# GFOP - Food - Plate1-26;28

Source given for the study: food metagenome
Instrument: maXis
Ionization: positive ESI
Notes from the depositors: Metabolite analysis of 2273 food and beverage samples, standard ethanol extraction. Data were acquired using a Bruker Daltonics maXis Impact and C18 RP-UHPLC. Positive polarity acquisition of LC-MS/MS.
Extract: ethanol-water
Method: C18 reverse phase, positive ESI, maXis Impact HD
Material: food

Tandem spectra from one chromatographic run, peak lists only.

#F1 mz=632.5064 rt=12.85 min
- [632.505, 100.0]
- [264.269, 46.1]
- [616.474, 29.8]
- [617.486, 11.4]
- [282.281, 10.4]
- [252.268, 6.7]
- [202.122, 6.3]
- [600.612, 4.9]
- [216.140, 4.8]
- [151.070, 4.5]
- [618.625, 4.5]
- [618.478, 4.4]
- [630.586, 4.1]
- [217.142, 4.0]

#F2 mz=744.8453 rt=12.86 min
- [744.845, 100.0]
- [678.604, 12.1]
- [184.074, 8.4]
- [351.222, 5.9]
- [679.589, 5.7]
- [742.579, 5.4]
- [409.268, 4.4]

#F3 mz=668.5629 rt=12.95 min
- [668.560, 100.0]
- [362.306, 25.7]
- [363.307, 6.3]
- [140.071, 3.6]

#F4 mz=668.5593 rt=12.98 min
- [668.558, 100.0]
- [362.306, 27.1]
- [363.311, 7.2]

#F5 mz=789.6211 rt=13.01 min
- [789.623, 100.0]
- [184.074, 22.3]
- [787.608, 7.3]
- [185.080, 4.5]
- [786.613, 3.3]
- [786.515, 2.8]
- [729.487, 2.0]
- [198.974, 1.9]
- [510.267, 1.8]
- [164.009, 1.5]
- [785.585, 1.5]
- [787.769, 1.5]

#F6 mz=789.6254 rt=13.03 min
- [789.622, 100.0]
- [184.073, 42.8]
- [787.604, 5.3]
- [185.076, 5.2]
- [509.265, 3.5]
- [786.517, 3.2]
- [786.580, 2.8]
- [786.013, 2.8]
- [723.641, 2.7]
- [575.503, 2.5]
- [146.984, 2.3]
- [186.077, 2.2]

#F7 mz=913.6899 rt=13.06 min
- [913.693, 100.0]
- [635.466, 12.0]
- [319.224, 9.0]
- [911.681, 5.7]
- [636.469, 5.1]
- [910.719, 4.5]
- [909.724, 4.3]
- [595.477, 3.0]
- [320.229, 2.6]
- [596.473, 2.6]
- [617.459, 2.4]
- [780.550, 1.7]
- [637.479, 1.6]
- [261.223, 1.3]
- [597.486, 1.2]
- [613.490, 1.2]
- [317.213, 1.1]
- [335.256, 1.0]
- [335.217, 0.9]
- [721.471, 0.8]
- [121.101, 0.7]
- [629.479, 0.7]

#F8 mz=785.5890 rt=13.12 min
- [184.074, 100.0]
- [782.566, 16.3]
- [146.982, 15.4]
- [783.569, 10.2]
- [723.493, 9.7]
- [599.498, 8.3]
- [185.077, 6.6]
- [577.518, 5.8]
- [785.590, 4.2]
- [724.499, 4.2]
- [600.505, 3.7]
- [86.098, 1.9]
- [578.521, 1.8]
- [781.556, 1.7]
- [598.489, 1.6]
- [124.999, 1.6]
- [186.079, 1.3]
- [725.497, 1.3]
- [722.481, 1.2]
- [576.506, 1.2]
- [601.508, 1.1]
- [164.993, 1.0]

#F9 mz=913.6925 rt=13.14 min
- [913.691, 100.0]
- [283.019, 17.5]
- [911.680, 11.6]
- [635.466, 10.3]
- [319.225, 8.1]
- [910.550, 5.7]
- [636.469, 4.5]
- [910.718, 4.3]
- [595.477, 3.0]
- [911.564, 3.0]
- [780.555, 2.9]
- [596.473, 2.8]
- [617.452, 2.7]
- [909.720, 2.6]
- [284.023, 2.5]
- [650.526, 2.3]
- [628.543, 2.1]
- [633.447, 1.8]
- [597.483, 1.6]
- [618.463, 1.6]
- [637.478, 1.5]
- [320.229, 1.4]

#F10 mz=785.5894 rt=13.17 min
- [184.074, 100.0]
- [146.982, 22.4]
- [782.566, 21.2]
- [723.493, 13.9]
- [599.500, 13.1]
- [783.570, 11.6]
- [577.519, 8.7]
- [724.499, 6.3]
- [185.077, 6.1]
- [600.505, 5.7]
- [785.588, 5.0]
- [578.525, 3.6]
- [86.097, 2.3]
- [598.491, 1.9]
- [722.482, 1.9]
- [781.555, 1.8]
- [725.502, 1.7]
- [125.000, 1.6]
- [576.504, 1.5]
- [601.511, 1.3]
- [467.254, 1.3]
- [164.992, 1.3]

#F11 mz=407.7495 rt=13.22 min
- [184.075, 100.0]
- [189.006, 91.4]
- [163.015, 74.5]
- [125.001, 63.6]
- [181.028, 40.1]
- [86.098, 39.5]
- [335.166, 37.1]
- [185.011, 34.0]
- [174.992, 33.5]
- [203.024, 30.7]
- [140.985, 27.9]
- [191.000, 24.9]
- [334.172, 24.7]
- [199.000, 23.1]
- [157.014, 22.0]
- [225.038, 21.4]
- [131.000, 20.7]
- [183.033, 20.7]
- [171.032, 19.2]
- [181.050, 18.9]
- [151.008, 18.8]
- [184.986, 18.2]

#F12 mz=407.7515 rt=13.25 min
- [163.015, 100.0]
- [184.073, 77.0]
- [124.999, 69.3]
- [335.168, 55.8]
- [86.098, 38.8]
- [189.006, 32.6]
- [355.193, 28.4]
- [334.174, 25.8]
- [333.152, 24.8]
- [174.989, 24.6]
- [353.179, 24.4]
- [142.999, 24.1]
- [336.168, 19.0]
- [256.003, 17.8]
- [131.001, 16.8]
- [140.986, 16.7]
- [181.026, 16.7]
- [176.985, 15.5]
- [185.011, 15.0]
- [191.000, 15.0]
- [351.160, 14.5]
- [199.001, 13.6]

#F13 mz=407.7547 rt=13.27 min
- [335.166, 100.0]
- [163.016, 59.2]
- [125.000, 40.0]
- [86.098, 30.6]
- [333.153, 29.5]
- [355.194, 27.1]
- [184.071, 26.9]
- [353.179, 25.9]
- [351.162, 17.9]
- [336.172, 17.2]
- [256.005, 16.4]
- [331.134, 14.8]
- [337.183, 12.4]
- [181.024, 11.6]
- [356.198, 11.3]
- [327.160, 10.1]
- [334.157, 8.8]
- [166.065, 8.5]
- [354.178, 7.8]
- [98.986, 6.7]
- [151.020, 6.6]
- [314.820, 6.5]
